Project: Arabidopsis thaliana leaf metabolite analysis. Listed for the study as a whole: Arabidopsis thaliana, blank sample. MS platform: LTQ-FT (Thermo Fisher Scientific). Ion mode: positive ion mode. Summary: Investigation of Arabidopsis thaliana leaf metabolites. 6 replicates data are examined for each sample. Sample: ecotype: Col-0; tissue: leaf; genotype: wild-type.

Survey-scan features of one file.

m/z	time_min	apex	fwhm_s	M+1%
808.406	0.11	1.3e4	40	-
1361.264	0.15	7.9e3	6	-
821.909	0.17	1.0e4	7	-
311.996	0.18	2.3e4	6	-
819.416	0.18	8.2e3	9	-
311.995	0.22	2.1e4	4	-
609.323	0.22	7.2e3	9	-
222.948	0.23	4.4e3	10	-
1124.632	0.23	3.7e3	10	-
265.955	0.25	9.9e3	7	-
265.954	0.30	2.3e4	24	-
811.873	0.39	6.1e3	6	-
1139.596	0.42	1.1e4	6	-
812.425	0.47	2.2e4	14	-
1118.720	0.53	9.2e3	7	-
1185.648	0.55	8.9e3	4	-
307.996	0.56	5.7e3	8	-
311.001	0.62	1.0e4	16	-
269.948	0.64	9.5e3	7	-
809.411	0.65	7.8e3	7	-
1141.659	0.67	2.3e4	24	-
265.954	0.68	2.4e4	38	-
610.268	0.68	1.4e4	9	-
830.394	0.68	1.2e4	16	-
625.276	0.68	1.2e4	18	-
811.391	0.68	9.4e3	34	-
224.945	0.68	5.0e3	13	-
810.865	0.68	4.4e3	7	-
311.995	0.70	2.7e4	9	-
608.269	0.70	1.7e4	8	-
1121.173	0.76	1.7e4	17	-
265.956	0.78	5.0e3	9	-
810.891	0.79	2.3e4	5	-
553.931	0.79	1.8e4	25	-
553.597	0.81	4.3e4	6	-
570.326	0.81	1.7e4	13	-
609.313	0.81	8.8e3	20	-
1123.626	0.93	7.3e3	18	-
1255.509	0.95	1.3e4	7	-
311.000	0.95	1.1e4	6	-
626.344	0.97	9.5e3	5	-
269.948	0.98	7.4e3	15	-
235.181	0.98	7.0e3	8	-
609.313	0.98	6.6e3	7	-
267.951	1.06	1.9e4	7	-
810.360	1.06	5.0e3	15	-
626.344	1.08	6.7e3	11	-
810.467	1.09	5.3e3	12	-
267.951	1.15	2.2e4	4	-
608.269	1.15	1.5e4	11	-
311.995	1.17	2.9e4	32	-
267.951	1.17	2.2e4	5	-
570.827	1.17	1.3e4	12	-
265.954	1.18	1.9e4	6	-
830.392	1.25	1.9e4	25	-
309.993	1.26	6.5e3	20	-
1123.625	1.28	6.8e3	7	-
267.951	1.31	2.6e4	8	-
553.931	1.31	1.6e4	9	-
570.828	1.31	9.9e3	8	-
235.181	1.31	6.5e3	5	-
810.358	1.31	4.1e3	6	-
312.999	1.31	3.3e3	6	-
1103.652	1.32	5.5e3	5	-
810.302	1.32	4.9e3	6	-
609.246	1.34	5.2e3	16	-
609.338	1.36	5.9e3	6	-
610.254	1.36	4.3e3	5	-
609.254	1.37	5.6e3	6	-
310.000	1.39	4.5e4	9	-
1361.260	1.41	1.4e4	16	-
1101.644	1.43	3.2e4	7	-
1102.779	1.43	6.6e3	11	-
267.951	1.45	2.0e4	12	-
1255.509	1.45	7.7e3	20	-
810.365	1.45	5.0e3	21	-
811.970	1.46	6.2e3	9	-
311.995	1.47	3.0e4	26	-
608.269	1.47	1.5e4	29	-
269.948	1.47	9.8e3	19	-
1121.674	1.47	9.5e3	13	-
1139.598	1.49	7.2e3	4	-
570.325	1.52	2.0e4	13	-
265.954	1.56	2.3e4	18	-
1185.648	1.58	9.8e3	8	-
811.390	1.64	8.3e3	14	-
267.951	1.72	2.3e4	13	-
553.931	1.74	2.0e4	26	-
1121.674	1.75	1.5e4	7	-
609.323	1.75	4.1e3	7	-
609.314	1.77	6.4e3	7	-
1139.597	1.78	7.7e3	6	-
819.416	1.78	6.7e3	9	-
1185.647	1.80	1.1e4	8	-
810.388	1.83	2.8e4	10	-
570.827	1.86	1.2e4	10	-
814.989	1.88	7.7e3	16	-
1118.721	1.89	1.6e4	6	-
1103.652	1.89	9.2e3	27	-
1361.262	1.91	1.1e4	12	-
810.860	1.94	4.7e3	12	-
267.951	1.97	2.3e4	10	-
625.277	1.97	1.3e4	21	-
810.389	1.98	2.9e4	11	87
311.996	1.98	2.8e4	8	-
608.269	1.98	1.8e4	13	-
609.310	2.00	7.2e3	10	-
810.359	2.00	5.5e3	6	92
265.954	2.02	2.5e4	13	-
610.270	2.02	1.8e4	8	-
609.254	2.02	6.1e3	11	-
224.945	2.02	5.6e3	10	-
609.248	2.02	5.6e3	13	-
829.891	2.03	2.8e4	67	-
309.004	2.03	1.4e4	11	-
570.326	2.07	2.2e4	20	67
1120.673	2.07	1.8e4	10	132
269.948	2.07	1.1e4	9	-
235.181	2.07	7.2e3	10	-
609.145	2.07	3.0e3	9	-
609.324	2.08	4.9e3	9	-
1124.627	2.13	7.2e3	12	-
811.951	2.13	6.8e3	11	-
1139.596	2.15	7.4e3	16	-
610.293	2.19	2.0e4	10	-
1361.262	2.19	1.2e4	9	-
269.948	2.19	8.2e3	13	-
830.391	2.24	1.3e4	3	-
265.954	2.25	1.9e4	5	-
307.997	2.27	5.8e3	5	-
1185.650	2.30	1.2e4	29	-
811.389	2.36	9.5e3	18	-
235.180	2.36	5.2e3	6	-
1121.173	2.41	1.9e4	15	-
810.865	2.41	5.9e3	13	-
553.269	2.44	8.1e3	7	-
609.311	2.47	6.5e3	15	-
1139.598	2.47	4.9e3	15	-
953.431	2.49	1.7e4	11	-
265.954	2.50	2.2e4	13	-
311.001	2.54	1.2e4	43	-
309.993	2.54	4.8e3	19	-
311.995	2.55	2.8e4	22	-
265.954	2.59	2.1e4	6	-
267.951	2.59	2.1e4	21	-
224.945	2.59	5.8e3	13	-
810.362	2.60	9.4e3	16	-
1361.261	2.63	9.3e3	10	-
819.416	2.65	1.1e4	10	-
1124.625	2.66	6.3e3	16	-
267.951	2.68	2.6e4	9	-
570.325	2.68	1.9e4	19	-
808.406	2.68	1.5e4	56	-
1185.651	2.68	9.9e3	12	-
553.596	2.69	4.2e4	16	-
818.914	2.69	3.3e4	6	-
1103.201	2.69	1.2e4	6	-
609.248	2.76	5.3e3	6	-
1102.648	2.79	2.4e4	26	-
1120.670	2.79	1.7e4	21	146
625.276	2.79	1.4e4	40	-
609.311	2.79	6.1e3	12	-
608.268	2.80	1.8e4	44	-
610.269	2.80	1.5e4	7	-
811.391	2.80	8.9e3	28	-
265.954	2.85	2.5e4	15	-
1121.673	2.85	1.7e4	8	-
1255.510	2.85	8.7e3	36	-
1139.598	2.85	6.6e3	31	-
953.432	2.86	1.9e4	17	-
1124.629	2.86	4.6e3	13	-
814.988	2.88	7.2e3	16	-
810.889	3.02	2.7e4	17	-
812.423	3.02	1.4e4	61	-
1255.509	3.03	1.2e4	17	-
267.951	3.05	2.5e4	22	-
612.290	3.05	5.4e3	9	-
265.954	3.10	2.6e4	7	-
280.006	3.10	7.2e3	9	-
570.326	3.11	2.3e4	13	-
1185.649	3.11	1.3e4	10	-
1120.673	3.11	1.3e4	9	122
235.181	3.11	8.1e3	12	-
1103.651	3.11	7.3e3	9	-
1361.760	3.11	7.0e3	9	-
810.340	3.11	6.6e3	9	-
1118.724	3.13	1.4e4	15	-
1123.624	3.13	8.0e3	19	-
809.410	3.13	5.3e3	9	-
609.324	3.14	8.4e3	6	-
810.968	3.14	7.5e3	22	-
819.416	3.17	1.0e4	26	-
821.404	3.19	6.2e3	6	-
265.955	3.24	1.5e4	8	-
1121.676	3.24	9.7e3	25	-
309.993	3.27	7.5e3	6	-
1103.753	3.28	4.6e3	6	-
1119.725	3.30	6.8e3	9	-
265.954	3.31	2.3e4	22	-
267.951	3.31	2.0e4	9	-
